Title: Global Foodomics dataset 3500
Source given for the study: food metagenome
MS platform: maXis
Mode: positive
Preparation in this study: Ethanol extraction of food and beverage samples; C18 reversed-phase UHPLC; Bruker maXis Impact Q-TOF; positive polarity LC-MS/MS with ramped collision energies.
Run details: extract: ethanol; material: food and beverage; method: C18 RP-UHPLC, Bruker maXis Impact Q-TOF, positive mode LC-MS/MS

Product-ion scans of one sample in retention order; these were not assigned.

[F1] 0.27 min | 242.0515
186.100:1000
137.071:365
230.091:331
184.085:291
150.078:189
209.093:119
151.086:109
163.086:86
155.083:86
199.073:75
168.089:75
185.092:68
138.079:59
199.108:59
166.073:59
142.028:58
155.058:53
183.079:48
102.055:48
169.073:45
153.066:44
157.073:41

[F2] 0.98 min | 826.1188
622.029:1000
188.070:247
623.031:146
205.097:140
189.074:36

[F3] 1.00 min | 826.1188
622.029:1000
188.070:249
205.097:151
623.031:151
189.074:39

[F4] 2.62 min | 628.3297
628.329:1000
426.199:719
355.163:658
539.284:480
141.102:390
169.096:322
298.139:308
511.289:215
540.278:214
313.189:209
315.168:200
557.295:198
227.102:184
258.107:169
280.131:163
427.202:152
199.106:134
468.243:115
242.151:110
625.037:97
299.142:94
398.206:90

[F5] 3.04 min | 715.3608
557.294:1000
355.161:787
558.296:353
227.104:297
715.363:270
468.245:240
356.162:189
331.199:163
608.307:150
626.318:124
627.313:121
513.225:120
313.186:116
327.168:116
495.219:112
214.155:110
199.105:108
598.317:106
385.170:103
258.109:101
540.261:91
469.262:90

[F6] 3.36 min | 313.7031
268.141:1000
240.145:376
112.088:258
86.098:212
285.168:203
209.094:188
70.067:161
282.155:122
183.149:113
115.087:105
181.097:100
269.142:92
138.064:89
149.060:83
110.072:78
226.120:73
251.112:70
223.107:69
252.142:67
254.157:67
143.084:64
157.109:63

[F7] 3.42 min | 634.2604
634.260:1000
533.193:299
455.165:232
598.733:176
625.256:129
599.234:113
469.157:97
589.734:95
575.738:88
625.751:87
519.696:81
478.174:80
477.685:77
519.202:74
626.257:71
355.161:67
326.122:65
533.699:65
468.667:64
446.658:63
599.747:62
241.076:61

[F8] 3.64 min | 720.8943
641.860:1000
642.363:803
642.861:253
643.365:125
593.338:74
169.138:66
294.179:55
622.028:52
197.133:51
507.288:48
593.835:45
244.129:41
519.290:41
311.172:38
131.084:36
169.098:36
594.337:36
353.179:35

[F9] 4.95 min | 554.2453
554.245:1000
536.234:62
537.237:34
148.005:22
518.234:22
484.258:12
413.267:12
520.278:12
500.218:12
524.253:11
502.267:10
522.232:10

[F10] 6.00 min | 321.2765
209.151:1000
210.154:127
321.279:114
127.072:49
139.073:36

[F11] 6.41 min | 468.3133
184.073:1000
468.309:192
104.108:168
185.076:68
125.000:62
450.299:61
285.243:47
258.109:32

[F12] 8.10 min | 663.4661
663.467:1000
622.027:84
184.072:42
291.238:14

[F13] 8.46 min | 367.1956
367.195:1000
277.111:56
267.092:38
197.048:35
97.967:35
115.977:33
210.058:33
169.051:32
227.058:31

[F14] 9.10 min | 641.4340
641.434:1000
640.423:35

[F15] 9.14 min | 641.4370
641.436:1000
391.297:35

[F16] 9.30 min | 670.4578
670.455:1000
184.072:162
667.407:99
668.412:55
622.033:40

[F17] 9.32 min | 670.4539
670.456:1000
184.075:82
667.412:62
117.092:32
622.024:29
505.347:26

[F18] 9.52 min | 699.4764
699.479:1000
184.074:68
175.131:28

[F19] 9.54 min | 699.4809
699.479:1000
184.073:125
339.296:24

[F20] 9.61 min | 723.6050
723.604:1000
339.290:45
581.465:43
184.076:41

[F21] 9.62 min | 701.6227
384.327:1000
184.073:399
401.354:394
699.480:371
385.330:324
698.473:321
665.598:224
699.980:224
698.969:194
339.291:172
402.363:135
666.600:124
340.297:94
131.086:65
367.305:54

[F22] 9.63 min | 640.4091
640.409:1000
617.409:102
617.912:51

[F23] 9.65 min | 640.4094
640.410:1000
617.911:130
617.409:128

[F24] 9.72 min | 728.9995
729.001:1000
339.292:309
184.074:293
390.281:67
340.293:67
589.554:58
727.486:42
587.544:27
149.134:25
590.564:23
339.241:22
184.025:21

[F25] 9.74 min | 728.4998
728.499:1000
184.076:222
339.289:217
340.293:60
589.553:39
390.281:32
447.287:31
185.077:24
587.545:21
391.279:17
265.249:16
117.089:15
215.142:15

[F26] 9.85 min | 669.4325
669.432:1000
184.076:336
667.408:146
646.423:84
646.932:48

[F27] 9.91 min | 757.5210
184.074:1000
757.519:275
619.475:81
185.076:41
620.475:35

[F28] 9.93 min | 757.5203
184.074:1000
757.519:348
619.470:47
185.079:41

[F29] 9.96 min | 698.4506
698.452:1000
184.074:505
638.457:48
675.949:45
87.047:39
514.455:39
339.290:35
675.446:34
146.980:31
639.403:26
311.273:24
119.087:20
515.408:19

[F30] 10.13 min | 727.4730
727.474:1000
339.291:203
184.073:155
340.292:54
704.468:53
146.983:44
390.276:36
704.971:36
541.423:31
724.490:27
665.418:23
725.491:20
203.130:19
391.293:19
542.428:18
533.338:17
583.479:17
587.548:17
707.452:15
337.273:14
475.289:14
117.092:14
